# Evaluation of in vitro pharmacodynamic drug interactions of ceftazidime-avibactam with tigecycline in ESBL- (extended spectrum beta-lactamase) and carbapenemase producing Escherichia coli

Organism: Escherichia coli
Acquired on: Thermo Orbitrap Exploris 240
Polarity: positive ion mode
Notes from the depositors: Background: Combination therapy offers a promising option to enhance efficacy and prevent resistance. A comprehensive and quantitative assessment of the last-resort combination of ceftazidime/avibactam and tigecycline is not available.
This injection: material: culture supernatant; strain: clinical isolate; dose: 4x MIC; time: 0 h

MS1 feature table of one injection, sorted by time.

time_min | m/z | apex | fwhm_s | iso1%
6.15 | 527.282 | 7.0e5 | 8 | -
6.15 | 511.218 | 6.6e5 | 16 | -
6.15 | 728.418 | 6.3e5 | 4 | -
6.15 | 176.074 | 5.1e5 | 12 | -
6.15 | 672.391 | 5.0e5 | 6 | -
6.18 | 556.333 | 1.1e6 | 10 | 31
6.18 | 185.128 | 9.8e5 | 10 | -
6.18 | 659.396 | 6.9e5 | 7 | -
6.20 | 400.219 | 2.4e6 | 14 | 21
6.20 | 419.144 | 1.0e6 | 6 | 29
6.20 | 313.121 | 8.6e5 | 6 | -
6.21 | 443.249 | 4.0e6 | 13 | 23
6.21 | 157.133 | 2.9e6 | 8 | -
6.21 | 200.103 | 1.6e6 | 18 | -
6.21 | 457.276 | 6.8e5 | 7 | -
6.21 | 231.097 | 5.1e5 | 10 | -
6.23 | 457.265 | 1.8e6 | 20 | -
6.23 | 588.359 | 9.5e5 | 7 | 32
6.23 | 412.184 | 6.8e5 | 8 | -
6.23 | 203.145 | 6.7e5 | 8 | -
6.23 | 396.210 | 5.7e5 | 8 | -
6.23 | 369.249 | 5.7e5 | 8 | -
6.24 | 599.375 | 8.2e5 | 6 | 36
6.24 | 733.433 | 7.5e5 | 7 | 50
6.26 | 209.128 | 2.5e6 | 11 | 16
6.26 | 90.055 | 1.7e6 | 6 | -
6.26 | 60.055 | 1.7e6 | 7 | -
6.26 | 555.244 | 1.2e6 | 17 | -
6.26 | 227.152 | 7.1e5 | 10 | -
6.28 | 473.282 | 7.2e5 | 7 | -
6.28 | 508.287 | 6.7e5 | 7 | -
6.28 | 674.386 | 6.1e5 | 7 | -
6.29 | 456.208 | 8.2e5 | 7 | 18
6.29 | 452.190 | 7.2e5 | 11 | -
6.29 | 226.147 | 5.8e5 | 7 | -
6.31 | 487.195 | 9.1e5 | 14 | 24
6.32 | 449.239 | 5.2e6 | 12 | 23
6.32 | 414.234 | 4.2e6 | 10 | 22
6.32 | 585.360 | 2.7e6 | 10 | 33
6.32 | 441.234 | 2.4e6 | 23 | 27
6.32 | 429.270 | 1.3e6 | 7 | 22
6.32 | 116.090 | 1.2e6 | 4 | -
6.32 | 419.261 | 1.2e6 | 9 | 19
6.32 | 683.371 | 9.1e5 | 18 | -
6.32 | 431.249 | 8.9e5 | 7 | -
6.32 | 436.216 | 8.4e5 | 12 | -
6.32 | 471.221 | 7.5e5 | 13 | -
6.32 | 399.223 | 5.2e5 | 13 | -
6.32 | 229.118 | 5.2e5 | 16 | -
6.34 | 226.130 | 3.6e6 | 7 | 11
6.34 | 582.324 | 2.6e6 | 10 | 35
6.34 | 172.097 | 2.2e6 | 7 | -
6.34 | 296.179 | 1.8e6 | 19 | -
6.34 | 462.234 | 9.0e5 | 7 | 25
6.34 | 215.146 | 8.5e5 | 4 | -
6.34 | 216.136 | 7.1e5 | 10 | -
6.34 | 215.133 | 7.0e5 | 16 | -
6.34 | 217.146 | 5.2e5 | 9 | -
6.35 | 320.171 | 5.4e6 | 6 | 18
6.35 | 120.081 | 4.8e6 | 52 | -
6.35 | 145.108 | 4.1e6 | 7 | 6
6.35 | 130.050 | 1.9e6 | 9 | 13
6.35 | 191.118 | 9.0e5 | 6 | -
6.35 | 215.132 | 8.2e5 | 13 | -
6.37 | 719.417 | 4.2e6 | 6 | 36
6.37 | 491.250 | 3.5e6 | 7 | 35
6.37 | 243.134 | 3.3e6 | 15 | 13
6.37 | 574.344 | 2.9e6 | 8 | 28
6.37 | 741.399 | 1.5e6 | 6 | 42
6.37 | 233.141 | 9.9e5 | 7 | -
6.37 | 215.145 | 9.8e5 | 8 | -
6.37 | 444.244 | 9.3e5 | 10 | -
6.37 | 472.276 | 8.9e5 | 8 | -
6.37 | 361.209 | 8.0e5 | 7 | -
6.37 | 157.097 | 7.2e5 | 10 | -
6.37 | 757.373 | 7.1e5 | 6 | 38
6.37 | 73.084 | 6.9e5 | 8 | -
6.37 | 645.417 | 6.0e5 | 6 | -
6.38 | 382.194 | 5.6e6 | 6 | 15
6.38 | 380.192 | 2.2e6 | 8 | 26
6.38 | 233.157 | 1.8e6 | 10 | -
6.38 | 288.191 | 8.9e5 | 32 | -
6.38 | 638.338 | 8.3e5 | 7 | 44
6.38 | 225.123 | 7.6e5 | 15 | -
6.38 | 415.266 | 7.4e5 | 6 | -
6.38 | 592.354 | 6.1e5 | 6 | -
6.40 | 212.037 | 8.0e5 | 7 | -
6.40 | 169.133 | 5.7e5 | 11 | -
6.40 | 675.391 | 5.2e5 | 12 | 48
6.40 | 541.297 | 5.0e5 | 9 | -
6.41 | 281.149 | 3.6e6 | 7 | 15
6.41 | 74.060 | 2.2e6 | 13 | -
6.41 | 271.105 | 1.1e6 | 7 | -
6.43 | 187.144 | 5.2e6 | 13 | 11
6.43 | 255.131 | 3.1e6 | 9 | 15
6.43 | 234.146 | 1.4e6 | 11 | -
6.43 | 126.077 | 1.4e6 | 7 | -
6.43 | 366.202 | 1.3e6 | 7 | 18
6.43 | 397.255 | 1.1e6 | 10 | 21
6.43 | 488.253 | 9.7e5 | 19 | -
6.45 | 499.275 | 9.2e5 | 7 | 22
6.45 | 233.143 | 8.9e5 | 7 | -
6.45 | 97.076 | 7.5e5 | 14 | -
6.46 | 359.144 | 1.1e6 | 7 | -
6.46 | 430.140 | 5.9e5 | 6 | -
6.46 | 480.317 | 5.1e5 | 12 | -
6.46 | 608.303 | 4.9e5 | 15 | -
6.48 | 195.087 | 1.4e6 | 21 | -
6.48 | 414.166 | 6.4e5 | 6 | -
6.49 | 415.255 | 8.0e5 | 10 | 22
6.49 | 387.260 | 7.5e5 | 9 | 26
6.51 | 419.249 | 7.0e5 | 7 | -
6.52 | 118.088 | 2.6e6 | 5 | -
6.52 | 521.271 | 2.0e6 | 6 | 23
6.52 | 346.197 | 1.3e6 | 13 | -
6.52 | 456.245 | 1.1e6 | 8 | 22
6.52 | 148.097 | 1.0e6 | 18 | -
6.52 | 313.121 | 9.1e5 | 6 | -
6.54 | 376.186 | 2.3e6 | 7 | 23
6.54 | 416.179 | 1.2e6 | 5 | -
6.54 | 432.153 | 9.4e5 | 6 | -
6.54 | 598.318 | 5.9e5 | 11 | -
6.54 | 249.123 | 5.5e5 | 9 | -
6.55 | 462.232 | 1.0e6 | 9 | 16
6.55 | 256.165 | 6.3e5 | 11 | -
6.55 | 301.175 | 5.4e5 | 8 | -
6.57 | 331.197 | 4.0e6 | 6 | 14
6.57 | 412.182 | 1.5e6 | 6 | 22
6.57 | 455.249 | 1.4e6 | 7 | 18
6.57 | 315.221 | 1.2e6 | 21 | -
6.57 | 199.107 | 9.0e5 | 11 | -
6.57 | 353.179 | 7.9e5 | 8 | -
6.57 | 214.155 | 6.9e5 | 16 | -
6.57 | 175.107 | 6.3e5 | 8 | -
6.59 | 448.276 | 1.5e6 | 5 | -
6.59 | 245.160 | 1.3e6 | 7 | 14
6.59 | 529.261 | 8.8e5 | 5 | -
6.59 | 369.153 | 7.7e5 | 8 | -
6.59 | 434.164 | 5.2e5 | 7 | -
6.60 | 529.297 | 2.7e6 | 7 | 28
6.60 | 241.154 | 8.7e5 | 34 | -
6.62 | 83.049 | 1.3e6 | 6 | -
6.62 | 421.265 | 1.2e6 | 6 | -
6.62 | 82.065 | 6.9e5 | 6 | -
6.62 | 435.281 | 6.3e5 | 5 | -
6.62 | 72.072 | 5.6e5 | 12 | -
6.62 | 551.279 | 5.3e5 | 7 | -
6.62 | 403.255 | 5.3e5 | 7 | -
6.62 | 456.281 | 5.0e5 | 15 | -
6.63 | 326.168 | 2.5e6 | 6 | 13
6.63 | 342.142 | 2.4e6 | 6 | 14
6.63 | 321.200 | 1.5e6 | 16 | -
6.63 | 518.318 | 9.8e5 | 8 | 26
6.63 | 287.179 | 9.5e5 | 8 | -
6.63 | 542.318 | 5.7e5 | 6 | -
6.65 | 308.158 | 1.0e6 | 6 | 19
6.65 | 324.131 | 7.9e5 | 7 | -
6.65 | 84.081 | 6.0e5 | 72 | -
6.66 | 661.376 | 1.4e6 | 5 | -
6.66 | 119.083 | 1.4e6 | 8 | -
6.66 | 187.107 | 1.4e6 | 23 | -
6.66 | 338.168 | 1.2e6 | 11 | -
6.66 | 380.179 | 1.1e6 | 6 | -
6.66 | 359.144 | 1.1e6 | 7 | -
6.66 | 401.155 | 9.9e5 | 5 | -
6.66 | 354.142 | 9.4e5 | 7 | -
6.66 | 715.386 | 8.5e5 | 4 | -
6.66 | 643.365 | 7.9e5 | 5 | -
6.66 | 396.153 | 7.0e5 | 6 | -
6.66 | 673.375 | 5.7e5 | 5 | -
6.66 | 675.391 | 5.1e5 | 5 | -
6.66 | 445.265 | 5.0e5 | 6 | -
6.66 | 251.113 | 5.0e5 | 13 | -
6.68 | 123.103 | 3.5e6 | 12 | -
6.68 | 245.149 | 9.1e5 | 15 | -
6.68 | 313.132 | 8.3e5 | 13 | 26
6.68 | 73.078 | 6.9e5 | 11 | -
6.68 | 245.124 | 5.6e5 | 15 | -
6.68 | 340.184 | 5.4e5 | 7 | -
6.68 | 405.224 | 5.2e5 | 6 | -
6.69 | 316.186 | 6.1e6 | 31 | -
6.69 | 318.202 | 5.0e6 | 11 | 19
6.69 | 76.094 | 3.0e6 | 12 | -
6.69 | 429.270 | 1.8e6 | 6 | -
6.69 | 475.221 | 1.2e6 | 5 | 37
6.69 | 156.076 | 1.0e6 | 8 | -
6.69 | 173.128 | 1.0e6 | 30 | -
6.69 | 383.240 | 9.6e5 | 6 | 22
6.69 | 683.371 | 8.3e5 | 8 | -
6.71 | 300.203 | 5.0e6 | 8 | 13
6.71 | 553.333 | 2.6e6 | 18 | 24
6.71 | 72.082 | 1.6e6 | 8 | -
6.71 | 178.086 | 1.5e6 | 6 | -
6.71 | 312.166 | 1.2e6 | 6 | -
6.71 | 600.334 | 9.9e5 | 7 | -
6.71 | 118.104 | 7.5e5 | 11 | -
6.71 | 382.101 | 6.2e5 | 4 | -
6.71 | 705.353 | 6.0e5 | 5 | 42
6.71 | 72.073 | 5.5e5 | 4 | -
6.71 | 118.069 | 5.5e5 | 8 | -
